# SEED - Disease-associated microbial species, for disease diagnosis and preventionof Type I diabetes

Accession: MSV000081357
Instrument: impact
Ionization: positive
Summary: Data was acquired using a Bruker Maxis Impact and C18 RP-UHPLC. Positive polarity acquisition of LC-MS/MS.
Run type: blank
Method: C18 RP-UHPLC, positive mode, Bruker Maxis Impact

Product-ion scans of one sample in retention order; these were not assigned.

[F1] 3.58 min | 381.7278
strong (>30%): 89.059 133.086 149.058 202.111 240.115 251.079 313.203 314.889 328.388 331.216
medium (5-30%): 161.060 233.076 350.877 359.180

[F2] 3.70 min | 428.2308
strong (>30%): 428.232
medium (5-30%): 89.059 133.085 308.905 425.224 425.722 426.219
weak (<5%): 105.033 123.117 202.110 251.078 277.097 299.905 350.876 376.860 403.208 403.712

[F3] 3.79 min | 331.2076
strong (>30%): 149.059 331.208
medium (5-30%): 95.046 105.032 150.063 232.936 329.192

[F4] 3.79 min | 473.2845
strong (>30%): 102.090 123.117 233.077 261.111 272.185
medium (5-30%): 412.873 470.250

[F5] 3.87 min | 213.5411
strong (>30%): 84.958 92.049 105.035 108.043 142.985 156.012 170.051 194.024 212.035
medium (5-30%): 81.044 93.058 102.971 107.060 110.061 124.973 133.980 149.060 158.925 161.045 180.010 198.016 202.032

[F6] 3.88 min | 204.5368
strong (>30%): 92.049 108.044 174.983 194.022 197.011 198.018
medium (5-30%): 70.981 84.958 93.056 132.065 133.061 154.006 156.013 156.974 161.044 161.997 170.052 172.083 179.000 180.005 184.969 192.957

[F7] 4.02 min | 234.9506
strong (>30%): 234.951
medium (5-30%): 176.935 198.012 198.932 208.924 215.021 216.939 233.078

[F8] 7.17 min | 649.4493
strong (>30%): 649.450
medium (5-30%): 337.103

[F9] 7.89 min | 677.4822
strong (>30%): 677.484
medium (5-30%): 337.111 365.134

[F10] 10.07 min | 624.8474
strong (>30%): 622.029
medium (5-30%): 540.006 623.031
weak (<5%): 226.951

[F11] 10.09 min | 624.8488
strong (>30%): 622.028
medium (5-30%): 540.006 623.030

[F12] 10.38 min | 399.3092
strong (>30%): 129.988 399.307
medium (5-30%): 85.997 90.976

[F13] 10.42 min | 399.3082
strong (>30%): 399.310
medium (5-30%): 129.986
weak (<5%): 90.976 197.977 265.964 397.298

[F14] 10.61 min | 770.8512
strong (>30%): 226.951
medium (5-30%): 158.964 294.940 362.924 430.912 768.028 768.276 768.533 768.722 768.782
weak (<5%): 227.952 769.030

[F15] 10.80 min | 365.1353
strong (>30%): 90.976 158.964 226.951 365.136
medium (5-30%): 161.015
weak (<5%): 129.988

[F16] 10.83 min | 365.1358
strong (>30%): 90.977 158.963 365.136
medium (5-30%): 226.951
weak (<5%): 243.100

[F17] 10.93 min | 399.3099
strong (>30%): 399.309
medium (5-30%): 85.999 90.976 129.985 397.298
weak (<5%): 158.965 197.975

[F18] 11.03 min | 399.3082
strong (>30%): 129.987 399.309
medium (5-30%): 90.975 158.965
weak (<5%): 197.977 265.963

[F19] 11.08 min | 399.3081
strong (>30%): 129.987 399.308
medium (5-30%): 85.995 90.977 158.964 397.292

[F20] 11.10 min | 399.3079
strong (>30%): 129.987 399.309
medium (5-30%): 90.976 158.964 197.972
weak (<5%): 85.994

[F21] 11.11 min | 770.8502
strong (>30%): 226.951
medium (5-30%): 158.964 294.938 362.926 430.914 768.279 768.516 768.774

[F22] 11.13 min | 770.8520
strong (>30%): 226.951
medium (5-30%): 158.963 294.940 362.926 430.914 768.033 768.279 768.521

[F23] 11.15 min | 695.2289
strong (>30%): 158.963 216.922 226.951 695.231
medium (5-30%): 90.976 129.987 218.917 227.953 265.961 352.896 354.895 362.927 692.668
weak (<5%): 217.080 294.941 680.952

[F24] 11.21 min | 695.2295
strong (>30%): 216.922 226.951 695.230
medium (5-30%): 90.977 158.963 218.921 352.897 362.929 420.884 680.960

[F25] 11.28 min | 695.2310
strong (>30%): 216.922 226.951 695.229
medium (5-30%): 90.976 129.987 158.965 218.918 352.900 420.887
weak (<5%): 284.910 362.933 680.969

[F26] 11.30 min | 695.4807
strong (>30%): 216.921 226.952 695.481
medium (5-30%): 90.978 158.964 218.919 227.956 352.896 362.923 420.884 488.877
weak (<5%): 686.460

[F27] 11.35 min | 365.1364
strong (>30%): 90.976 158.964 365.136
medium (5-30%): 226.952
weak (<5%): 243.099

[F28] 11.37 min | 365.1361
strong (>30%): 90.976 158.964 365.136
medium (5-30%): 226.952

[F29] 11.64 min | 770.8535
strong (>30%): 226.951
medium (5-30%): 158.963 294.940 362.927 430.914
weak (<5%): 90.975

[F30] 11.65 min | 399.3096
strong (>30%): 129.986 399.308
medium (5-30%): 90.976 158.963 197.975 397.296

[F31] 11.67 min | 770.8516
strong (>30%): 226.952
medium (5-30%): 90.976 158.964 294.940 362.927 430.914
weak (<5%): 768.286

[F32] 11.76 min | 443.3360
strong (>30%): 443.335
medium (5-30%): 129.988 158.963
weak (<5%): 90.974 441.316

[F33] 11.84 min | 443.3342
strong (>30%): 443.333
medium (5-30%): 90.976 129.987

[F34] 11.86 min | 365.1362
strong (>30%): 90.976 158.965 365.136
medium (5-30%): 161.018 226.951

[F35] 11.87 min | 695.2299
strong (>30%): 216.923 226.951 695.232
medium (5-30%): 90.977 158.964 218.916 227.953 362.927 420.885 692.614

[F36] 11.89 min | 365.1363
strong (>30%): 90.976 158.964 365.136
medium (5-30%): 129.988 226.951
weak (<5%): 243.098

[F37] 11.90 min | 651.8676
strong (>30%): 158.963 226.952 243.943 337.105
medium (5-30%): 90.977 107.964 242.928 265.956 338.108 362.926

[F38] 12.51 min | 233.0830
strong (>30%): 84.962 168.927 176.940 186.938 203.941 204.951 215.026 216.942
medium (5-30%): 105.036 134.958 158.931 169.931 178.922 179.002 185.930 197.018 198.932 205.946 208.957 226.966 227.970 230.932
